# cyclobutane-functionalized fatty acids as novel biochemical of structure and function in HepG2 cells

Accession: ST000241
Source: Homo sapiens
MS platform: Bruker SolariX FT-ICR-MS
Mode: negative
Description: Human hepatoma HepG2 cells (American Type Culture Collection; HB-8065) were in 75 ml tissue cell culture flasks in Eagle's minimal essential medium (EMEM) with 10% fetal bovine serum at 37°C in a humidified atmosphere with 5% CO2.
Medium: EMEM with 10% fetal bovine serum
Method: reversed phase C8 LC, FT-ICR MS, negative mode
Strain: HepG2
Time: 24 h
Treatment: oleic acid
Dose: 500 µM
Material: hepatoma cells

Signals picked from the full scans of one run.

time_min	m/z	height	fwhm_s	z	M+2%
2.31	826.088	1.4e5	18	-	-
2.73	826.089	1.3e5	93	-	-
5.45	826.088	1.3e5	152	-	-
7.53	826.088	1.4e5	64	-	-
8.35	826.088	1.3e5	16	-	-
9.62	826.089	1.6e5	123	-	-
10.28	670.074	1.4e5	225	-	-
12.19	827.084	1.2e5	17	-	-
12.61	499.164	1.3e5	11	-	-
12.62	431.179	1.6e5	11	-	-
13.99	265.146	1.3e5	13	-	-
14.10	827.085	1.3e5	21	-	-
16.20	500.271	2.8e5	9	-	-
16.25	325.182	1.6e5	13	-	-
16.28	219.175	4.0e5	8	-	-
17.53	452.273	2.0e5	12	-	-
17.97	478.288	1.1e6	12	1	-
18.14	599.310	1.9e5	10	-	-
18.88	401.287	1.5e5	15	-	-
19.29	540.323	3.7e5	23	-	-
19.34	480.303	5.2e5	11	1	-
19.37	541.326	1.4e5	27	-	-
19.64	566.337	3.6e5	48	1	-
19.73	255.232	2.9e5	11	1	-
19.80	670.074	1.6e5	37	-	-
19.95	563.496	3.7e5	9	1	-
19.97	281.247	8.1e5	10	1	-
20.06	465.299	2.6e5	9	1	-
21.21	283.262	6.3e5	10	1	-
21.21	567.527	3.7e5	9	1	-
21.49	642.374	1.2e5	12	-	-
21.58	297.278	4.5e5	4	-	-
21.67	297.278	1.3e6	5	-	-
21.80	297.278	6.0e6	6	-	-
21.82	595.542	6.0e5	12	-	-
21.82	595.536	2.9e5	11	-	-
21.85	198.529	7.0e5	5	-	-
21.86	297.278	9.8e6	8	1	3
21.86	298.278	1.4e5	12	-	-
21.86	711.469	1.3e5	15	-	-
21.88	617.538	5.8e5	11	-	-
21.89	595.557	1.5e7	9	1	8
21.89	297.281	6.7e5	9	1	-
21.89	297.283	2.9e5	10	2	-
21.89	297.789	2.1e5	10	2	-
21.89	655.576	1.7e5	10	-	-
21.89	297.284	1.4e5	10	-	-
21.89	148.642	1.3e5	6	-	-
21.91	596.571	4.2e5	9	-	-
21.91	198.863	3.2e5	9	3	-
21.91	596.544	1.9e5	10	-	-
21.92	937.793	1.4e5	18	-	-
21.94	618.542	2.2e5	12	-	-
21.98	729.163	1.9e5	9	-	-
22.03	730.163	1.4e5	11	-	-
22.15	297.278	6.6e5	7	-	-
22.37	297.278	3.9e5	18	-	-
22.40	824.525	1.4e5	16	-	-
22.45	720.523	1.9e5	29	-	-
22.46	742.524	1.3e5	28	-	-
22.46	745.534	1.3e5	13	-	-
22.53	719.520	3.7e5	20	-	-
23.13	805.468	2.1e5	12	-	-
23.15	803.177	2.1e5	9	1	-
23.16	819.499	3.9e5	13	1	-
23.19	745.534	2.1e5	47	-	-
23.19	719.519	1.4e5	17	1	-
23.28	956.535	4.0e5	8	1	-
23.30	881.496	1.6e5	22	-	-
23.31	297.278	1.5e5	43	-	-
23.42	907.510	4.5e5	9	1	28
23.42	831.482	1.6e5	8	-	-
23.43	745.486	2.9e5	9	-	-
23.48	940.541	2.2e5	8	-	-
23.51	746.490	1.7e5	9	-	-
23.59	797.516	5.8e5	9	1	-
23.61	857.497	1.6e6	11	1	18
23.68	821.514	1.7e5	8	-	-
23.71	883.511	7.9e6	10	1	15
23.71	294.525	4.3e5	10	3	-
23.71	1767.966	2.3e5	7	1	70
23.73	807.483	2.5e5	12	-	-
23.76	806.479	2.9e5	13	-	-
23.82	833.498	1.1e6	13	1	13
23.86	832.494	1.0e6	11	-	-
23.86	774.511	3.6e5	39	1	-
23.92	760.476	2.5e5	10	1	-
23.95	871.512	4.6e5	10	1	-
23.95	748.497	3.0e5	50	-	-
24.03	745.486	1.9e5	10	1	-
24.03	721.535	1.6e5	55	-	-
24.04	984.565	2.2e5	11	-	-
24.06	877.192	4.0e5	9	1	51
24.07	783.483	2.4e5	15	-	-
24.07	749.501	1.4e5	24	-	-
24.09	909.526	6.5e5	13	1	-
24.12	782.480	4.3e5	12	-	-
24.12	1084.628	1.3e5	7	-	-
24.16	555.474	1.6e5	7	-	-
24.18	808.494	1.0e6	13	1	18
24.18	571.460	1.5e5	7	-	-
24.18	257.855	1.5e5	9	-	-
24.19	773.517	2.7e6	9	1	12
24.21	554.471	3.3e5	10	-	-
24.22	859.513	2.3e6	17	1	15
24.22	876.554	1.7e5	47	-	-
24.24	922.586	5.4e5	11	1	21
24.25	859.490	1.6e5	13	-	-
24.27	732.467	3.2e5	20	1	-
24.28	736.477	4.6e5	13	1	-
24.28	799.531	1.6e5	14	-	-
24.31	295.197	7.3e5	6	-	-
24.33	758.481	5.5e5	15	1	13
24.33	774.510	1.5e5	26	-	-
24.36	760.541	2.2e5	10	1	-
24.37	1771.993	6.5e5	9	1	58
24.37	442.787	2.4e5	12	2	-
24.37	953.510	1.7e5	17	1	-
24.37	686.463	1.3e5	24	-	-
24.39	885.527	1.7e7	13	1	15
24.39	295.197	9.4e5	8	3	-
24.39	1723.005	1.3e5	7	-	-
24.40	1750.015	1.5e5	13	-	-
24.42	889.538	1.4e5	5	-	-
24.45	1748.003	3.0e5	11	1	-
24.46	906.592	3.0e5	9	1	-
24.46	899.541	1.8e5	10	1	-
24.48	784.496	4.9e5	22	1	-
24.48	837.518	1.6e5	23	-	-
24.49	1724.012	2.9e5	9	-	-
24.49	430.786	1.6e5	12	2	-
24.51	861.528	1.0e7	10	1	14
24.51	287.196	5.6e5	11	3	-
24.51	733.535	2.3e5	54	-	-
24.52	850.539	1.7e5	73	-	-
24.54	1725.017	2.7e5	9	1	-
24.54	861.469	1.4e5	6	-	-
24.55	696.285	1.5e5	11	-	-
24.63	744.547	2.1e5	10	-	-
24.63	563.333	1.9e5	13	1	-
24.64	873.527	8.2e5	9	1	23
24.66	747.502	8.2e5	10	1	-
24.66	911.541	5.5e5	9	1	-
24.67	834.509	3.2e6	13	1	18
24.69	860.523	2.4e5	15	-	-
24.69	278.188	1.7e5	13	3	-
24.69	849.527	1.6e5	9	-	-
24.70	734.538	1.4e5	40	-	-
24.73	1012.595	2.7e5	9	1	-
24.74	762.491	1.5e6	12	1	13
24.76	1652.011	1.4e5	8	-	-
24.77	773.517	2.6e5	13	1	-
24.77	1038.609	1.6e5	13	-	-
24.80	788.476	2.0e5	6	-	-
24.80	899.542	1.6e5	14	-	-
24.82	1677.018	2.6e5	13	1	-
24.83	788.505	5.8e6	10	1	14
24.83	262.852	3.0e5	10	3	-
24.83	1577.976	1.5e5	4	1	-
24.85	914.560	2.8e5	14	1	-
24.86	951.208	3.8e5	10	1	71
24.88	800.526	1.9e5	36	-	-
24.88	1679.029	1.6e5	13	-	-
24.89	913.557	5.2e5	13	-	-
24.91	295.869	5.6e5	12	-	-
24.91	774.511	1.2e5	8	-	-
24.94	712.478	4.0e5	12	1	-
24.95	711.506	1.9e5	9	1	-
24.98	887.542	1.8e7	9	1	15
24.98	295.869	1.0e6	9	3	-
24.98	443.795	2.7e5	9	2	-
24.98	1699.020	2.3e5	7	1	56
24.98	955.525	2.2e5	12	1	-
24.98	443.776	1.8e5	8	-	-
25.00	1776.023	4.7e5	7	1	64
25.01	582.501	2.0e6	9	1	10
25.01	599.491	2.3e5	12	-	-
25.01	996.602	1.4e5	7	-	-
25.01	887.618	1.3e5	8	-	-
25.04	1653.024	3.7e5	9	1	53
25.04	1627.007	2.8e5	9	1	-
25.04	270.188	1.5e5	13	3	-
25.06	810.510	2.6e6	14	1	18
25.06	950.615	2.9e5	10	1	-
25.07	1575.979	2.0e5	13	1	-
25.09	254.851	5.8e5	5	-	-
25.10	875.543	4.1e5	10	1	-
25.10	901.558	3.3e5	10	1	-
25.10	1549.976	1.3e5	8	1	-
25.10	1052.623	1.3e5	7	-	-
25.13	738.492	6.2e6	13	1	10
25.13	246.179	3.6e5	13	3	-
25.15	1477.960	1.5e5	11	-	-
25.16	760.497	2.4e6	20	1	11
25.16	1467.028	1.4e5	10	1	-
25.16	253.515	1.3e5	19	-	-
25.18	1503.970	6.2e5	11	1	45
25.19	1525.979	3.7e5	13	1	-
25.19	287.868	1.6e5	8	3	-
25.19	764.441	1.6e5	12	-	-
25.21	863.544	2.7e6	11	1	15
25.21	382.271	3.5e5	10	2	-
25.21	1629.022	2.8e5	7	1	61
25.21	832.491	2.5e5	12	1	-
25.21	382.257	2.4e5	7	2	-
25.21	152.913	1.6e5	11	-	-
25.22	764.507	2.7e7	12	1	13
25.22	1529.990	2.0e6	9	1	50
25.22	254.851	1.5e6	9	3	-
25.22	687.507	3.2e5	9	-	-
25.24	787.514	1.2e6	24	-	-
25.24	1551.989	4.1e5	12	1	-
25.24	1480.976	3.0e5	18	-	-
25.24	510.059	1.3e5	10	3	-
25.25	1656.040	1.9e5	6	-	-
25.27	746.497	1.6e5	8	-	-
25.27	768.518	1.3e5	10	-	-
25.28	581.517	2.7e5	9	1	-
25.28	584.517	1.6e5	10	-	-
25.30	611.479	2.7e5	16	1	-
25.31	788.518	3.6e5	15	-	-
25.31	1453.964	1.7e5	8	-	-
25.33	786.511	2.9e6	22	-	-
25.33	724.315	4.5e5	6	1	-
25.33	715.474	1.4e5	16	-	-
25.36	688.479	1.1e6	14	1	15
25.36	262.187	1.5e5	19	-	-
25.37	1066.638	1.3e6	7	1	23
25.37	1501.976	1.8e5	12	-	-
25.39	637.493	6.0e5	18	1	-
25.39	1479.973	2.8e5	13	-	-
25.39	901.558	1.9e5	10	-	-
25.40	836.525	1.2e6	14	1	15
25.40	915.573	5.1e5	16	-	-
25.40	1269.704	2.2e5	11	-	-
25.40	862.539	1.5e5	13	-	-
25.40	715.521	1.5e5	12	-	-
25.40	688.493	1.4e5	15	-	-
25.42	1040.624	7.0e5	7	1	26
25.42	782.478	1.6e5	7	-	-
25.43	714.493	8.1e6	13	1	11
25.43	238.178	4.7e5	12	3	-
25.43	775.532	2.6e5	11	-	-
25.43	1429.960	2.3e5	12	-	-
25.46	889.558	4.0e6	15	1	15
25.46	1527.994	2.3e5	14	-	-
25.46	726.493	2.3e5	14	1	-
25.46	663.508	2.1e5	16	1	-
25.46	296.541	1.9e5	16	3	-
25.48	246.851	6.6e5	5	-	-
25.48	1430.966	2.2e5	12	-	-
25.48	1605.017	1.8e5	9	-	-
25.48	754.514	1.5e5	12	-	-
25.49	916.576	3.3e5	13	1	-
25.51	1528.998	2.8e5	10	1	-
25.51	776.537	1.6e5	9	-	-
25.51	824.525	1.4e5	16	-	-
25.52	752.507	9.1e5	14	1	-
25.52	1455.977	5.1e5	13	1	42
25.52	687.484	2.8e5	14	-	-
25.52	1532.005	2.5e5	20	1	-
25.52	713.498	2.3e5	11	-	-
25.52	1631.039	2.2e5	8	1	-
25.54	1050.644	2.8e5	9	1	-
25.54	1443.027	1.9e5	13	-	-
25.54	1506.987	1.8e5	30	-	-
25.54	1522.019	1.4e5	14	-	-
25.54	270.860	1.3e5	10	-	-
25.55	740.508	1.6e7	13	1	12
25.55	246.851	9.4e5	9	3	-
25.55	1025.222	4.8e5	9	1	92
25.55	853.558	3.5e5	66	-	-
25.55	1277.764	2.7e5	10	1	-
25.55	1554.003	2.6e5	20	1	59
25.55	370.270	2.4e5	13	2	-
25.55	808.492	1.7e5	22	-	-
25.57	1481.988	7.0e5	9	1	51
25.57	370.258	1.3e5	10	-	-
25.58	1024.630	3.8e5	8	1	-
25.58	743.517	3.6e5	15	-	-
25.58	828.547	1.6e5	39	-	-
25.58	1251.750	1.4e5	12	-	-
25.60	812.526	2.9e6	30	1	-
25.60	270.860	1.3e5	22	-	-
25.63	1444.032	1.6e5	17	1	-
25.64	852.555	6.9e5	64	-	-
25.64	722.498	3.1e5	11	1	-
25.66	854.561	1.5e5	58	-	-
25.67	1054.639	2.5e5	10	1	-
25.67	774.512	2.4e5	29	-	-
25.69	749.516	2.3e5	13	-	-
25.70	778.522	1.7e5	14	1	-
25.72	790.521	2.5e6	21	1	13
25.72	816.536	4.3e5	10	1	-
25.72	1558.011	2.1e5	7	1	57
25.72	263.524	1.2e5	22	3	-
25.73	1140.687	1.3e5	9	-	-
25.75	748.513	4.4e5	12	-	-
25.76	610.531	4.0e5	10	-	-
25.76	815.534	1.4e5	29	-	-
25.78	838.540	5.8e5	21	1	-
25.78	673.469	2.6e5	17	-	-
25.79	689.523	3.2e5	11	1	-
25.81	978.645	5.9e5	11	1	20
25.81	1004.659	3.8e5	11	1	-
25.82	865.559	1.4e5	16	-	-
25.84	699.483	2.0e5	27	1	-
25.84	917.793	1.8e5	12	-	-
25.84	611.535	1.7e5	16	-	-
25.84	674.472	1.3e5	17	-	-
25.85	636.546	1.9e5	10	-	-
25.85	702.494	1.8e5	16	1	-
25.87	1038.646	1.7e5	4	-	-
25.88	665.524	8.2e6	15	1	9
25.88	221.853	4.5e5	15	3	-
25.88	255.858	3.0e5	15	-	-
25.88	891.574	1.8e5	9	-	-
25.90	1361.007	2.4e5	15	1	-
25.91	1286.025	2.4e5	10	1	-
25.91	668.533	1.5e5	13	-	-
25.93	728.508	9.7e5	13	1	-
25.93	917.588	1.9e5	13	1	-
25.93	816.601	1.5e5	10	-	-
25.94	639.509	2.1e6	14	1	11
25.94	1363.017	1.5e5	10	-	-
25.95	826.540	7.4e5	70	-	-
25.95	1508.001	4.2e5	11	1	-
25.97	1068.654	5.4e5	7	1	30
25.97	255.858	4.4e5	5	-	-
25.97	1580.009	1.5e5	22	-	-
25.98	1387.018	5.5e5	15	1	-
25.98	766.579	1.5e5	5	-	-
26.00	752.345	5.0e5	10	1	-
26.00	609.547	4.7e5	11	1	-
26.00	819.555	1.4e5	20	-	-
26.01	827.544	3.8e5	63	-	-
26.01	962.651	2.5e5	10	-	-
26.06	829.515	1.6e5	18	-	-
26.07	255.524	1.0e6	4	-	-
26.09	1471.051	2.2e5	20	-	-
26.10	1469.046	4.4e5	20	-	-
26.10	818.551	1.4e5	41	-	-
26.12	247.523	3.9e5	5	-	-
26.12	834.507	3.3e5	23	1	-
26.12	1018.674	1.8e5	11	1	-
26.13	766.522	2.2e7	22	1	12
26.13	792.536	1.6e6	14	1	16
26.13	1534.021	1.5e6	18	1	50
26.13	383.279	3.1e5	21	2	-
26.13	1100.237	2.9e5	8	1	93
26.13	1561.030	2.8e5	9	-	-
26.13	383.265	1.9e5	21	-	-
26.13	1052.659	1.7e5	5	-	-
26.15	255.523	1.3e6	10	3	-
26.15	1099.236	2.7e5	8	-	-
26.15	153.316	1.3e5	10	-	-
26.16	766.579	1.7e5	10	-	-
26.16	1538.037	1.7e5	14	-	-
26.18	769.532	4.8e5	22	-	-
26.18	1470.048	4.0e5	19	-	-
26.18	1050.699	2.6e5	8	-	-
26.18	774.526	1.4e5	11	-	-
26.18	864.555	1.3e5	16	-	-
26.19	1484.002	3.5e5	13	1	-
26.19	1556.021	2.7e5	13	1	-
26.19	1509.947	1.4e5	5	-	-
26.21	247.857	4.5e5	6	-	-
26.22	1510.017	1.5e6	11	1	-
26.25	247.857	7.0e5	3	-	-
26.27	262.859	1.3e5	16	-	-
26.28	788.526	2.9e6	19	1	13
26.30	247.523	2.5e6	4	-	-
26.31	814.541	5.0e5	42	-	-
26.31	691.539	3.3e5	9	1	-
26.31	371.780	3.0e5	7	-	-
26.33	717.496	3.2e5	8	-	-
26.33	1506.008	1.8e5	13	1	-
26.33	750.513	1.5e5	13	-	-
26.33	717.487	1.5e5	10	-	-
26.34	247.523	3.4e6	3	3	-
26.34	1433.992	2.5e5	18	-	-
26.34	690.495	1.9e5	15	-	-
26.34	1558.029	1.6e5	30	-	-
26.36	1532.027	7.2e5	20	1	-
26.36	1194.732	4.7e5	8	1	28
26.36	641.525	2.1e5	9	1	-
26.37	247.523	5.1e6	5	3	-
26.37	716.494	7.9e5	15	1	-
26.37	371.265	7.8e5	6	2	-
26.37	716.525	7.4e5	16	1	12
26.37	1445.045	6.0e5	24	1	-
26.37	1463.021	4.3e5	14	1	-
26.37	716.542	1.9e5	15	1	46
26.39	238.850	5.8e5	4	3	-
26.39	148.516	5.5e5	7	-	-
26.39	1509.005	2.0e5	17	-	-
26.40	716.509	1.0e7	16	1	-
26.40	1730.166	3.0e5	8	1	73
26.40	742.442	2.8e5	7	-	-
26.40	1434.995	2.6e5	13	-	-
